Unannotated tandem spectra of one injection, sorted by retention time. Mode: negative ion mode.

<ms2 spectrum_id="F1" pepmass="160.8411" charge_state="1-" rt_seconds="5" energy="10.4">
<mz_values>118.018 160.840</mz_values>
<intensity_values>172 1000</intensity_values>
</ms2>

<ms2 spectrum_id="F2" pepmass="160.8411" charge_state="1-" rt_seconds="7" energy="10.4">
<mz_values>112.031 143.865 160.841</mz_values>
<intensity_values>27 143 1000</intensity_values>
</ms2>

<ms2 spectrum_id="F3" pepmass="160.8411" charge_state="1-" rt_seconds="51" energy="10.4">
<mz_values>118.030 142.943 160.841</mz_values>
<intensity_values>586 218 1000</intensity_values>
</ms2>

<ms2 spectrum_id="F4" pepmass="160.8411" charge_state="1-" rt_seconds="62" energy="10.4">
<mz_values>160.824 160.840 160.954</mz_values>
<intensity_values>674 1000 118</intensity_values>
</ms2>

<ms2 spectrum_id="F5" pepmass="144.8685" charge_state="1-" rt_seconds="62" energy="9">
<mz_values>117.036 144.868</mz_values>
<intensity_values>166 1000</intensity_values>
</ms2>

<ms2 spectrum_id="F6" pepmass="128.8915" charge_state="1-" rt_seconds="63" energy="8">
<mz_values>128.246 128.891</mz_values>
<intensity_values>21 1000</intensity_values>
</ms2>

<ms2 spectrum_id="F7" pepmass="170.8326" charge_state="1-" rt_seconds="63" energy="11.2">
<mz_values>104.939 134.947 136.862 152.916 154.915 154.948 170.831</mz_values>
<intensity_values>59 159 75 36 41 45 1000</intensity_values>
</ms2>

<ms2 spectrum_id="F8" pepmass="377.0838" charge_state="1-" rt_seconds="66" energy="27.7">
<mz_values>101.023 113.012 113.025 119.037 128.891 130.890 134.884 144.869 144.965 146.865 146.951 148.864 158.947 159.953 161.033 161.046 170.010 172.969 179.048 205.955 218.959 221.028 228.978 242.958 246.849 262.799 262.923 264.889</mz_values>
<intensity_values>248 109 93 61 105 65 75 1000 115 803 95 194 107 65 61 160 61 57 99 99 65 79 69 166 98 58 72 119</intensity_values>
</ms2>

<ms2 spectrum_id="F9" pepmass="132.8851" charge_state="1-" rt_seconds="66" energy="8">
<mz_values>106.975 107.014 115.995</mz_values>
<intensity_values>1000 79 359</intensity_values>
</ms2>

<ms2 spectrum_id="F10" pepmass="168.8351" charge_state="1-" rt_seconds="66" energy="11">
<mz_values>104.996 132.869 132.954 134.864 134.917 134.953 168.836</mz_values>
<intensity_values>136 258 301 505 48 63 1000</intensity_values>
</ms2>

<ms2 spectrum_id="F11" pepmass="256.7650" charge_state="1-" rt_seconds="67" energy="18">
<mz_values>106.019 110.903 126.903 128.898 130.884 138.921 138.990 140.912 144.865 146.867 154.898 156.981 159.957 162.926 162.944 163.965 164.972 185.982 198.906 198.931 203.811 203.835 204.833 219.835 219.845 221.841 238.931 242.002</mz_values>
<intensity_values>134 145 437 618 279 246 265 423 474 896 307 213 140 150 246 301 149 213 149 361 692 568 338 388 283 1000 144 255</intensity_values>
</ms2>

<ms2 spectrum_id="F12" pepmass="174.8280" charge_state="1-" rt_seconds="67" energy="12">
<mz_values>113.015 117.020 130.962 130.990 132.982 135.921 174.826</mz_values>
<intensity_values>304 173 736 128 681 380 1000</intensity_values>
</ms2>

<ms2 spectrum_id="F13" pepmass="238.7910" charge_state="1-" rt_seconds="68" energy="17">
<mz_values>102.943 102.957 106.928 111.002 112.977 119.996 126.908 127.015 128.038 128.989 129.057 130.982 146.964 148.941 149.001 154.019 154.916 179.057 180.912 183.012 184.002 185.963 192.970 194.031 201.918 202.919 203.917 222.096</mz_values>
<intensity_values>306 437 220 827 1000 359 164 296 352 355 569 379 415 531 273 176 493 245 290 486 254 297 704 346 160 373 252 141</intensity_values>
</ms2>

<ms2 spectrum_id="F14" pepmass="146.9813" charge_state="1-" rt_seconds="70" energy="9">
<mz_values>104.945 107.039</mz_values>
<intensity_values>397 1000</intensity_values>
</ms2>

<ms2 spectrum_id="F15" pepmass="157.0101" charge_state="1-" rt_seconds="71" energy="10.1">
<mz_values>112.904 113.007 113.059 127.861 138.943 141.926 143.927</mz_values>
<intensity_values>1000 469 665 579 405 285 386</intensity_values>
</ms2>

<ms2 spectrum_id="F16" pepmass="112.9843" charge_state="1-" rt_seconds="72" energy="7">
<mz_values>112.995</mz_values>
<intensity_values>1000</intensity_values>
</ms2>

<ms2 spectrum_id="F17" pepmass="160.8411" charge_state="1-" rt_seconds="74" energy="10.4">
<mz_values>101.024 105.011 115.976 116.964 146.045 160.842</mz_values>
<intensity_values>45 67 128 54 131 1000</intensity_values>
</ms2>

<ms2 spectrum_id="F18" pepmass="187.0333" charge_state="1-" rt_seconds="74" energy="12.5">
<mz_values>107.047 109.030 113.000 113.029 115.015 115.041 116.066 117.028 127.078 128.034 129.939 143.902 143.982 157.820 162.007 172.887 187.033</mz_values>
<intensity_values>1000 567 56 116 117 53 61 130 38 281 38 228 128 66 111 33 126</intensity_values>
</ms2>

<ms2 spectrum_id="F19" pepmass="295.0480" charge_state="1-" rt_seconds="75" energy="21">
<mz_values>237.090 238.088 239.086</mz_values>
<intensity_values>1000 90 62</intensity_values>
</ms2>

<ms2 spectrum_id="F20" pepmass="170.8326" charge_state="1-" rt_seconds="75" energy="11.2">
<mz_values>107.049 109.066 111.072 115.000 125.072 127.078 127.876 129.073 131.076 131.824 132.068 136.844 136.938 154.942</mz_values>
<intensity_values>180 608 234 770 342 556 378 762 1000 301 658 302 343 565</intensity_values>
</ms2>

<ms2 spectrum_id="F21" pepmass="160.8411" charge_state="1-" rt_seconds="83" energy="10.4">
<mz_values>119.030 119.041 160.843</mz_values>
<intensity_values>581 156 1000</intensity_values>
</ms2>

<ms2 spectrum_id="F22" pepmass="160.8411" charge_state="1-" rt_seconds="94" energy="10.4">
<mz_values>103.057 116.923 118.030 118.912 141.998 160.840</mz_values>
<intensity_values>115 44 394 91 158 1000</intensity_values>
</ms2>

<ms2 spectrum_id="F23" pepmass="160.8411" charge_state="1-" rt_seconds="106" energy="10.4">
<mz_values>112.989 114.996 118.896 127.873 143.852 160.840</mz_values>
<intensity_values>346 274 260 253 68 1000</intensity_values>
</ms2>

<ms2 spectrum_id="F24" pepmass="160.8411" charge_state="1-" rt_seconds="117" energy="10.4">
<mz_values>106.007 116.927 127.872 160.843</mz_values>
<intensity_values>262 512 1000 916</intensity_values>
</ms2>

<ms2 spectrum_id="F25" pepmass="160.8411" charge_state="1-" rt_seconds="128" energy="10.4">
<mz_values>103.223 118.029 160.841</mz_values>
<intensity_values>33 257 1000</intensity_values>
</ms2>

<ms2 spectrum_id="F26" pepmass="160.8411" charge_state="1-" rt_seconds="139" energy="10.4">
<mz_values>114.974 160.840</mz_values>
<intensity_values>142 1000</intensity_values>
</ms2>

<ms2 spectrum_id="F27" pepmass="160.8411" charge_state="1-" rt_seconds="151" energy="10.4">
<mz_values>118.029 123.438 160.841</mz_values>
<intensity_values>579 183 1000</intensity_values>
</ms2>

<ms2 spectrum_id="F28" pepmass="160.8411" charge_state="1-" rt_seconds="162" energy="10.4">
<mz_values>113.013 121.009 160.843</mz_values>
<intensity_values>198 115 1000</intensity_values>
</ms2>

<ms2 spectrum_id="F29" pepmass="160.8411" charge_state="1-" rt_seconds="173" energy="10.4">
<mz_values>101.876 118.017 143.051 160.840</mz_values>
<intensity_values>43 113 133 1000</intensity_values>
</ms2>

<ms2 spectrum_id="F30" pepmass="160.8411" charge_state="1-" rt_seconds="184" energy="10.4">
<mz_values>118.021 120.879 160.841</mz_values>
<intensity_values>56 81 1000</intensity_values>
</ms2>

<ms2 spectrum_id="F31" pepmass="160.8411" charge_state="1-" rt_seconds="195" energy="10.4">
<mz_values>118.006 118.029 143.865 160.841</mz_values>
<intensity_values>178 187 246 1000</intensity_values>
</ms2>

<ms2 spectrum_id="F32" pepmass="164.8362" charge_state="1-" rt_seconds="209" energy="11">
<mz_values>116.987 120.925 149.916 164.835</mz_values>
<intensity_values>407 290 282 1000</intensity_values>
</ms2>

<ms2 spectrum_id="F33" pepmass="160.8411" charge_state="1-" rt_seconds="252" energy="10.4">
<mz_values>129.868 160.840</mz_values>
<intensity_values>59 1000</intensity_values>
</ms2>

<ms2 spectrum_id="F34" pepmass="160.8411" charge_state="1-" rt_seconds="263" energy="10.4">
<mz_values>114.902 116.896 116.927 119.015 143.869 160.841</mz_values>
<intensity_values>136 111 67 352 83 1000</intensity_values>
</ms2>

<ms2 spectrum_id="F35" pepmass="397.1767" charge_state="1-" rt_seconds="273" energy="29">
<mz_values>109.065 137.036 139.978 170.983 176.990 189.078 190.992 196.996 200.070 212.998 214.993 216.968 228.992 236.993 241.009 244.981 246.984 266.965 267.950 278.912 278.999 282.097 282.988 301.989 318.978 332.183 340.957 354.894</mz_values>
<intensity_values>1000 455 554 351 506 434 695 684 285 625 732 667 717 507 397 718 358 420 520 309 306 554 360 870 700 475 307 300</intensity_values>
</ms2>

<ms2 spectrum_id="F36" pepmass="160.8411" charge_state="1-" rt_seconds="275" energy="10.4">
<mz_values>126.925 160.837</mz_values>
<intensity_values>268 1000</intensity_values>
</ms2>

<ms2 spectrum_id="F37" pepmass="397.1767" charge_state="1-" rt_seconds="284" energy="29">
<mz_values>110.984 166.995 169.044 170.988 180.987 191.998 205.017 220.956 226.992 252.994 255.006 255.053 266.970 268.983 272.989 274.989 290.984 295.101 297.144 299.034 316.986 326.737 339.158 343.191</mz_values>
<intensity_values>1000 461 317 470 229 534 371 346 362 312 275 456 411 647 202 128 402 284 315 127 661 259 381 91</intensity_values>
</ms2>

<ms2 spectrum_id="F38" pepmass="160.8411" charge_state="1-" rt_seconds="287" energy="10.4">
<mz_values>115.000 129.865 143.865 160.839</mz_values>
<intensity_values>239 126 197 1000</intensity_values>
</ms2>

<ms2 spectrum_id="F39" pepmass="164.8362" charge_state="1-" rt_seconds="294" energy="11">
<mz_values>120.933 127.868 132.873 138.018 164.836</mz_values>
<intensity_values>80 37 50 82 1000</intensity_values>
</ms2>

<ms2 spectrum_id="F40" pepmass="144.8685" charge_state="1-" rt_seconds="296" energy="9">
<mz_values>144.840 144.869 145.032</mz_values>
<intensity_values>204 1000 203</intensity_values>
</ms2>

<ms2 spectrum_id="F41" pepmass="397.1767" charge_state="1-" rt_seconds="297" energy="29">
<mz_values>108.980 114.921 130.974 135.005 162.979 164.999 183.045 183.974 212.945 214.993 216.981 234.988 244.990 254.991 256.939 264.026 266.985 276.984 286.974 291.983 292.983 299.195 302.961 307.988 317.986 320.974 340.932 360.994</mz_values>
<intensity_values>1000 376 400 452 312 423 470 554 319 383 631 757 594 431 377 603 918 440 416 383 967 910 346 293 563 332 323 358</intensity_values>
</ms2>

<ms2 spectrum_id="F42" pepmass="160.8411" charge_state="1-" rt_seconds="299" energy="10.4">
<mz_values>118.012 118.029 118.922 127.854 142.993 143.004 143.860 160.841</mz_values>
<intensity_values>213 160 36 243 192 81 129 1000</intensity_values>
</ms2>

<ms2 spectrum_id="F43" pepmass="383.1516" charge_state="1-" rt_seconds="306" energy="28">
<mz_values>112.914 117.123 123.079 128.006 148.861 157.090 208.025 226.131 232.959 240.987 241.013 243.960 244.985 251.029 252.969 260.992 263.003 292.983 299.703 306.913 338.951 344.999 346.963 347.003 355.121 364.974 368.061 383.152</mz_values>
<intensity_values>38 97 65 45 63 64 48 58 40 46 37 45 59 44 38 67 41 51 45 56 44 41 39 67 43 42 52 1000</intensity_values>
</ms2>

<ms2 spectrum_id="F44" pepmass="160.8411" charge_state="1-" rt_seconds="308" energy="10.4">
<mz_values>104.038 119.011 133.947 160.841</mz_values>
<intensity_values>60 361 389 1000</intensity_values>
</ms2>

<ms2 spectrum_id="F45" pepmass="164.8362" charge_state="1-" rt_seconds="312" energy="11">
<mz_values>115.000 116.979 122.887 164.833</mz_values>
<intensity_values>175 330 84 1000</intensity_values>
</ms2>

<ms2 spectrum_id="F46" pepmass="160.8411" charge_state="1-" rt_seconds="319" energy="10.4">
<mz_values>116.912 118.965 121.002 129.844</mz_values>
<intensity_values>1000 542 253 254</intensity_values>
</ms2>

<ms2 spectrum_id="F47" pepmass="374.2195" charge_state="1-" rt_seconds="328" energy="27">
<mz_values>108.990 128.997 130.994 160.998 163.076 190.968 211.130 228.988 242.974 243.061 246.991 250.977 252.987 255.030 255.995 256.979 260.924 268.974 268.989 272.988 288.820 316.980 331.190 334.971 354.981 356.982 357.004 357.988</mz_values>
<intensity_values>771 592 408 423 469 878 387 508 364 544 1000 502 383 382 371 396 444 581 400 462 457 433 378 434 719 952 415 429</intensity_values>
</ms2>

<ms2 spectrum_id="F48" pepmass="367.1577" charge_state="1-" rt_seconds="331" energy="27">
<mz_values>103.000 135.005 146.009 154.989 170.982 171.088 178.994 188.976 191.011 197.054 230.989 243.003 246.991 255.006 264.938 272.123 282.974 283.983 287.130 287.161 305.974 306.997 309.977 324.739 327.108 328.977 348.962 367.158</mz_values>
<intensity_values>40 27 41 43 32 25 23 58 25 24 41 24 29 23 27 39 32 33 30 69 27 33 27 60 28 64 33 1000</intensity_values>
</ms2>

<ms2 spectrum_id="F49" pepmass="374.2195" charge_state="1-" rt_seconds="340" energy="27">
<mz_values>112.998 143.029 144.869 209.005 212.999 218.000 219.133 228.989 232.107 243.083 246.916 249.175 266.976 267.085 268.982 278.982 292.989 294.846 296.974 306.984 307.971 315.188 316.986 324.030 328.995 334.993 354.979 356.977</mz_values>
<intensity_values>479 493 441 437 487 447 634 729 672 377 435 490 917 354 1000 696 350 762 503 452 478 465 653 619 609 496 777 433</intensity_values>
</ms2>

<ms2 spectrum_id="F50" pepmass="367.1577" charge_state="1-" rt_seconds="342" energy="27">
<mz_values>108.990 109.012 135.033 153.092 180.000 217.106 222.995 231.970 244.974 264.988 287.119 287.142 287.161 290.992 310.124 310.989 346.976 367.156</mz_values>
<intensity_values>86 7 21 27 26 5 10 10 10 7 22 9 31 20 11 26 11 1000</intensity_values>
</ms2>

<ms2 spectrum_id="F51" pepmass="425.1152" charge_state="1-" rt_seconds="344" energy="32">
<mz_values>130.992 250.980 337.065 367.156 368.161 369.170 370.158 370.182</mz_values>
<intensity_values>39 43 33 1000 345 114 35 33</intensity_values>
</ms2>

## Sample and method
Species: Homo sapiens
Mass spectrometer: Agilent 6550 QTOF
Study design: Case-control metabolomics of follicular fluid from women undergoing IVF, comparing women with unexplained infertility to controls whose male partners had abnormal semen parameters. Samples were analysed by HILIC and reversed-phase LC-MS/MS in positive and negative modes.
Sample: material: follicular fluid; method: RPLC negative mode; clinical group: unexplained infertility; fertility status: UI; sample source: Follicular fluid
Data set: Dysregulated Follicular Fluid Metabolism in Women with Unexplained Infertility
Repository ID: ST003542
